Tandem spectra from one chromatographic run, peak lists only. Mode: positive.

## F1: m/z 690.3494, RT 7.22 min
147.1165 | 15
195.1027 | 12
200.9648 | 14
205.1024 | 12
253.1019 | 21
260.1953 | 19
293.1553 | 21
376.3120 | 13
398.2661 | 34
432.2273 | 31
460.2675 | 19
461.2235 | 23
463.2137 | 16
520.2426 | 67
521.2425 | 16
522.2474 | 13
624.2919 | 14
632.2940 | 100
632.3878 | 12
633.2975 | 36
634.2927 | 57
657.5195 | 14
662.2078 | 13
672.3149 | 15
673.3292 | 12
685.8264 | 13
687.4313 | 36
688.4362 | 19

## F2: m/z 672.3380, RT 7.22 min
153.0885 | 32
153.1102 | 31
183.0191 | 40
188.0397 | 35
194.9332 | 36
195.0997 | 48
204.0122 | 31
213.1177 | 35
226.9606 | 35
234.1429 | 31
235.0934 | 100
242.9156 | 32
269.9561 | 34
280.1988 | 34
299.1940 | 34
315.1728 | 40
352.1695 | 34
425.2548 | 36
461.2828 | 38
462.0440 | 47
478.2223 | 32
488.7781 | 36
492.7906 | 33
571.9197 | 33
596.1754 | 34
652.3342 | 32
668.4058 | 35
670.4178 | 50

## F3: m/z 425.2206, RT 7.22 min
136.0750 | 74
144.0762 | 90
187.1483 | 74
191.1860 | 53
193.9202 | 66
219.0863 | 52
219.1069 | 58
256.0552 | 52
259.1090 | 52
282.1378 | 59
287.1883 | 58
288.9255 | 100
289.9234 | 49
296.1515 | 55
308.9217 | 74
317.2894 | 55
338.8553 | 58
360.7483 | 56
361.2891 | 56
365.1952 | 55
367.2835 | 51
385.7621 | 60
386.8927 | 51
391.2110 | 67
393.2510 | 63
407.2286 | 51
409.3601 | 64
423.2267 | 52

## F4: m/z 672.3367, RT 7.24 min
78.9067 | 10
137.0424 | 7
153.0855 | 7
164.0703 | 12
172.1223 | 6
195.1028 | 6
226.9475 | 9
229.1989 | 7
235.0944 | 12
236.0960 | 8
262.9211 | 7
266.9720 | 7
294.9435 | 7
348.2918 | 7
366.8943 | 8
394.8764 | 7
398.9249 | 6
416.1327 | 7
424.2455 | 8
424.4565 | 7
461.7186 | 7
478.2403 | 11
537.8942 | 6
570.2783 | 6
593.3402 | 9
657.4758 | 8
669.4177 | 12
672.3304 | 100

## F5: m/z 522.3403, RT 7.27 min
205.1563 | 49
209.1582 | 40
218.1237 | 73
221.1530 | 44
266.1075 | 40
270.3090 | 43
303.1935 | 40
309.1522 | 49
326.8973 | 39
349.9427 | 49
361.2342 | 45
390.0893 | 41
392.7157 | 46
398.2054 | 55
415.2924 | 55
439.1509 | 42
448.9983 | 40
463.2891 | 43
472.1562 | 42
494.2180 | 43
494.6960 | 55
501.2604 | 49
504.3130 | 49
514.7088 | 46
520.1916 | 41
520.2499 | 41
520.2924 | 100
520.3375 | 73

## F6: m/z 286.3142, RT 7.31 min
107.0919 | 2
129.9829 | 2
132.0903 | 2
134.1018 | 2
137.1731 | 2
140.9920 | 2
159.0654 | 2
164.1127 | 2
177.1089 | 2
181.1151 | 2
191.1448 | 3
191.1806 | 2
210.2019 | 2
219.8972 | 2
220.9343 | 2
225.1732 | 2
228.9400 | 3
231.2103 | 2
240.9004 | 2
241.2063 | 2
242.1562 | 2
266.2443 | 2
271.1315 | 2
284.1574 | 3
284.1909 | 2
284.2855 | 4
284.3304 | 12
286.3101 | 100

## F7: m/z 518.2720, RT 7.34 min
162.0301 | 93
187.1108 | 66
222.0161 | 67
234.1559 | 64
239.0850 | 71
248.9402 | 83
270.3148 | 90
288.9119 | 66
325.0626 | 72
349.1833 | 67
372.2409 | 100
385.9118 | 78
394.1505 | 62
416.3170 | 60
469.7438 | 64
493.2782 | 62
513.4702 | 64
515.3290 | 66
516.3335 | 62
516.3742 | 62

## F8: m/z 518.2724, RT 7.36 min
318.8617 | 95
466.2526 | 94
481.9769 | 100

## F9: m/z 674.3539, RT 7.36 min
134.1155 | 44
164.0718 | 37
193.1172 | 38
231.0860 | 50
243.9433 | 35
288.9244 | 50
289.3373 | 42
319.2243 | 35
324.1649 | 42
334.9098 | 45
349.9728 | 35
364.1964 | 57
365.1998 | 35
392.1956 | 35
398.8971 | 35
401.1552 | 38
420.2062 | 48
433.2265 | 37
472.8988 | 43
548.6335 | 38
553.3194 | 35
559.6955 | 40
608.9459 | 35
630.6782 | 38
641.5763 | 40
670.3710 | 38
671.4033 | 100
672.4351 | 63

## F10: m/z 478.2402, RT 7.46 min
136.9865 | 67
147.0344 | 79
149.0662 | 95
176.9684 | 66
207.1683 | 71
251.0950 | 84
262.9031 | 64
312.1693 | 72
313.1723 | 71
334.3054 | 71
340.8621 | 81
341.6636 | 81
360.2341 | 76
365.2720 | 74
392.3142 | 79
395.2641 | 76
408.2698 | 72
419.2934 | 66
419.8764 | 76
429.2100 | 64
436.2942 | 84
438.3170 | 71
444.2414 | 100
464.3268 | 69
475.3449 | 71
475.7920 | 72
476.2870 | 71
476.4261 | 86

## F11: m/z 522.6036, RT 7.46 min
128.9546 | 69
131.0879 | 67
191.0510 | 54
233.0234 | 51
271.3180 | 60
301.1870 | 53
333.0002 | 71
376.2322 | 60
382.8900 | 64
392.3019 | 51
400.0427 | 53
408.2933 | 63
417.2175 | 64
443.1765 | 71
450.3239 | 50
476.2610 | 57
485.8209 | 50
504.7694 | 51
506.4880 | 50
519.2941 | 41
520.2538 | 100
520.5717 | 56
520.7959 | 60

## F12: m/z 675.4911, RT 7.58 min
123.1231 | 27
158.9624 | 23
158.9950 | 27
181.1203 | 24
263.1937 | 30
277.1022 | 28
283.1498 | 27
302.1654 | 26
331.1361 | 26
347.2341 | 27
374.3006 | 100
375.3031 | 56
409.1787 | 22
414.2268 | 24
424.2230 | 23
426.3204 | 29
439.3678 | 30
448.6572 | 23
452.9168 | 24
465.2817 | 34
486.8745 | 23
513.2294 | 30
575.1989 | 28
590.4544 | 23
641.4706 | 36
655.4437 | 23
659.4801 | 24
663.1452 | 24

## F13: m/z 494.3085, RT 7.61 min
140.0672 | 28
196.1274 | 33
260.0554 | 25
267.1580 | 26
277.2286 | 32
288.9171 | 30
311.1704 | 25
314.8872 | 27
325.1195 | 26
327.2115 | 29
327.2403 | 28
328.2095 | 27
351.8713 | 34
368.1848 | 38
378.9326 | 32
391.2785 | 29
399.8844 | 26
402.8550 | 36
460.3051 | 25
463.2903 | 32
469.2386 | 27
474.8862 | 26
476.2925 | 25
490.7919 | 27
491.2298 | 37
491.2950 | 40
492.2373 | 100
492.2909 | 29

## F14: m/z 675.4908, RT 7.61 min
125.0611 | 25
151.1050 | 21
160.0108 | 27
173.0941 | 20
174.1024 | 19
205.1769 | 21
209.1185 | 20
221.9654 | 18
223.1290 | 19
283.1555 | 21
285.2465 | 24
316.7689 | 18
334.8813 | 18
365.2265 | 19
374.2991 | 100
375.3050 | 27
407.2011 | 18
445.2110 | 19
493.3570 | 19
494.3474 | 21
494.5558 | 21
512.7931 | 19
553.1146 | 18
581.8591 | 18
657.4133 | 18
672.3964 | 20
672.4282 | 27
673.3681 | 21

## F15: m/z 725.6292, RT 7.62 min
120.0792 | 5
143.0819 | 5
149.0981 | 6
165.1207 | 5
179.0693 | 5
185.0173 | 5
199.1437 | 7
236.1087 | 6
257.2201 | 5
261.1285 | 5
273.1248 | 5
277.1425 | 5
324.9329 | 4
373.3125 | 5
374.3016 | 100
375.2339 | 5
375.3033 | 30
376.3028 | 11
405.9129 | 4
456.0406 | 5
472.0149 | 5
491.3733 | 5
497.3083 | 5
536.4977 | 6
639.6684 | 5
648.6448 | 7
722.4488 | 5
723.4866 | 6

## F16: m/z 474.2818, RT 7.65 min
109.1201 | 76
143.0891 | 81
157.1013 | 63
166.0873 | 76
200.0437 | 66
235.0886 | 78
257.1366 | 80
269.9927 | 69
277.2521 | 73
301.0912 | 61
318.2729 | 73
319.0546 | 66
348.7313 | 97
349.2370 | 81
352.0770 | 66
374.9836 | 88
388.8535 | 63
406.2982 | 83
407.3460 | 76
410.1547 | 63
413.8998 | 63
418.9279 | 73
429.3144 | 76
431.7179 | 68
456.2960 | 69
460.2765 | 100
471.3366 | 66
472.2877 | 63

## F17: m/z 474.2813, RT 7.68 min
143.0842 | 2
147.0780 | 2
159.0605 | 2
184.0520 | 2
186.8872 | 2
190.1226 | 2
193.0898 | 2
202.0499 | 2
209.1875 | 2
246.8839 | 2
270.9612 | 2
278.2468 | 2
289.8796 | 2
301.1736 | 2
329.6713 | 2
330.1629 | 2
336.9166 | 2
350.1334 | 2
366.9063 | 2
372.2785 | 2
402.8188 | 2
419.7547 | 2
422.2622 | 2
425.7991 | 2
448.9023 | 2
471.2841 | 2
472.3795 | 2
474.2747 | 100

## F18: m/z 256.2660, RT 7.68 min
102.0911 | 100
109.0992 | 82
123.1166 | 72
135.1179 | 88
137.0939 | 58
139.1054 | 82
158.1556 | 85
169.1172 | 78
183.1835 | 80
189.1565 | 55
190.1638 | 67
195.9099 | 75
207.1658 | 60
208.1840 | 73

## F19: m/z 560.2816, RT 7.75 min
203.0897 | 6
209.1157 | 6
220.0836 | 7
226.9532 | 10
256.2660 | 7
288.9210 | 10
320.9557 | 7
328.2169 | 6
331.1876 | 8
349.2517 | 5
356.9109 | 7
362.9298 | 6
424.1748 | 6
425.3336 | 5
437.8141 | 5
447.3523 | 6
463.2222 | 6
494.8216 | 6
501.2533 | 6
514.4623 | 6
523.2621 | 6
534.7843 | 7
542.4892 | 6
557.4109 | 6
557.4647 | 7
558.4781 | 7
558.5511 | 10
560.2742 | 100

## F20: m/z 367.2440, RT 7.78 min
156.1385 | 77
157.1410 | 78
183.0301 | 73
207.0656 | 82
223.0549 | 60
227.1279 | 58
227.9204 | 83
245.2262 | 60
252.8728 | 63
266.1828 | 78
273.2595 | 62
291.2402 | 62
302.1722 | 63
303.1506 | 82
308.1913 | 97
311.6672 | 80
312.6624 | 58
325.2077 | 62
326.2269 | 83
327.2186 | 100
328.2202 | 73
333.2696 | 75
350.9533 | 60
352.2895 | 73
365.1089 | 70
365.1897 | 48

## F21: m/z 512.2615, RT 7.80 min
182.8981 | 66
197.9769 | 52
204.0835 | 52
243.1206 | 55
250.1219 | 51
259.1253 | 60
305.9104 | 48
319.9364 | 55
333.1279 | 51
358.8761 | 57
378.8162 | 62
398.8461 | 55
405.7764 | 62
410.2026 | 77
419.3634 | 52
422.2418 | 64
424.9782 | 52
426.0375 | 53
437.6971 | 60
448.8856 | 51
473.9452 | 55
475.0811 | 58
478.2010 | 56
491.3369 | 77
492.3600 | 100
494.3741 | 78
495.3792 | 52
509.5736 | 69

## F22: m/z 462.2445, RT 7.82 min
123.1189 | 3
155.0301 | 2
157.0264 | 3
167.0583 | 2
169.9156 | 2
177.0563 | 2
267.0865 | 3
281.0417 | 2
326.8877 | 3
327.9274 | 3
328.2025 | 2
328.9457 | 2
343.2889 | 2
360.8398 | 2
372.2520 | 2
387.3007 | 2
399.2162 | 2
401.7215 | 2
406.0253 | 2
415.1721 | 2
423.0565 | 2
426.2556 | 2
428.2303 | 2
430.2220 | 2
450.7180 | 3
459.1744 | 3
460.2937 | 2
462.2377 | 100

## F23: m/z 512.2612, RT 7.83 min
143.9093 | 65
184.8794 | 83
221.1389 | 72
288.9218 | 74
296.0699 | 85
332.9212 | 72
375.2996 | 65
378.3518 | 87
378.9250 | 87
391.1842 | 69
396.2313 | 76
448.2762 | 89
463.2350 | 65
471.2544 | 85
478.3098 | 59
491.3534 | 100
497.2952 | 81
509.5604 | 81
510.5746 | 80

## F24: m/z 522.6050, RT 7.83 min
119.0846 | 48
243.0898 | 100
256.9865 | 55
271.1418 | 76
319.0402 | 54
320.7454 | 51
326.3445 | 50
377.2570 | 45
390.8772 | 56
455.2336 | 54
481.1220 | 45
494.3480 | 49
502.3581 | 41
508.1167 | 45
508.3006 | 55
520.5931 | 32
520.7701 | 57

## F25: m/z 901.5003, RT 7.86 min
163.1125 | 8
179.1201 | 7
191.0626 | 8
221.1183 | 7
265.9591 | 6
362.9337 | 7
430.8085 | 6
462.2384 | 100
462.3060 | 6
463.2439 | 28
464.2332 | 56
465.2356 | 23
466.2618 | 7
466.5298 | 9
467.5374 | 8
474.9949 | 7
483.3731 | 7
560.7995 | 6
649.3907 | 6
683.2399 | 7
683.4324 | 6
819.8050 | 6
830.7544 | 7
831.7299 | 8
838.0848 | 9
847.2828 | 7
855.7450 | 6
899.4422 | 8

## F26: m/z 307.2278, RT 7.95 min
75.0045 | 8
135.1207 | 13
137.1447 | 9
147.0582 | 8
147.1137 | 8
149.0185 | 8
161.1274 | 11
163.1485 | 10
213.1229 | 12
216.1817 | 10
227.8955 | 11
230.7407 | 14
258.1736 | 11
259.1435 | 8
259.2418 | 18
260.2436 | 8
267.0918 | 9
267.9577 | 8
269.2200 | 15
276.9027 | 10
283.8714 | 8
287.6970 | 14
288.2481 | 10
291.1812 | 9
300.1889 | 12
305.1562 | 100
305.2087 | 9
305.2405 | 28

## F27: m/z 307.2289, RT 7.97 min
92.9634 | 12
97.1292 | 13
121.1018 | 9
123.1539 | 13
135.1153 | 10
149.0200 | 14
149.1245 | 9
158.9648 | 9
165.1237 | 11
178.9677 | 9
203.1118 | 12
231.1827 | 9
243.1387 | 16
247.0586 | 9
251.1769 | 11
253.1744 | 13
258.2348 | 11
259.2384 | 76
260.2420 | 19
265.2511 | 10
269.2271 | 16
279.1833 | 11
287.2281 | 16
291.1173 | 12
301.3389 | 13
303.9982 | 11
305.1561 | 100
305.2437 | 43

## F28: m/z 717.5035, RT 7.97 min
158.9631 | 73
171.0117 | 43
257.1964 | 32
265.9712 | 47
281.8935 | 32
289.2085 | 31
335.2849 | 40
379.2998 | 30
381.2560 | 43
393.2130 | 33
447.2054 | 36
478.2218 | 53
515.3639 | 30
533.3815 | 35
540.7875 | 30
624.7837 | 35
640.9158 | 35
641.4853 | 35
650.4084 | 33
659.3727 | 33
659.5465 | 36
697.4458 | 44
699.4723 | 76
700.4801 | 33
713.4579 | 75
714.9366 | 39
715.4701 | 100
715.5222 | 33

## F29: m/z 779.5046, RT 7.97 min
167.1015 | 24
210.1237 | 26
233.1053 | 22
265.9615 | 28
268.1505 | 25
275.1903 | 26
292.1710 | 26
306.9376 | 25
333.2044 | 100
355.1748 | 29
362.9173 | 24
374.2504 | 24
385.1404 | 30
389.2290 | 22
391.2263 | 22
469.2726 | 45
470.2640 | 26
507.1645 | 24
551.2717 | 40
607.3210 | 22
641.1274 | 35
651.4138 | 24
651.4545 | 32
669.2220 | 22
670.5150 | 27
714.8249 | 23
777.3395 | 33
777.4288 | 24

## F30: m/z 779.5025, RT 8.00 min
133.9821 | 36
190.0487 | 37
211.1439 | 33
226.9511 | 30
231.0896 | 28
255.1647 | 34
288.9149 | 29
333.1962 | 60
334.2115 | 32
369.1059 | 30
377.1371 | 36
400.9120 | 35
401.9408 | 29
456.2592 | 37
469.2748 | 100
470.2774 | 47
481.1961 | 36
551.2819 | 46
560.3373 | 33
603.5469 | 28
665.5937 | 29
669.3629 | 29
751.3938 | 28
759.5613 | 30
759.6107 | 31
769.5278 | 30
775.4426 | 52
776.4005 | 41

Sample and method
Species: Cyanobacteria
Acquired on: maXis
Preparation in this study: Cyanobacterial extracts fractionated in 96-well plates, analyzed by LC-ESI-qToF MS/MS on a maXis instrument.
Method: LC-ESI-qToF MS/MS, maXis
Title: Cyanobacteria
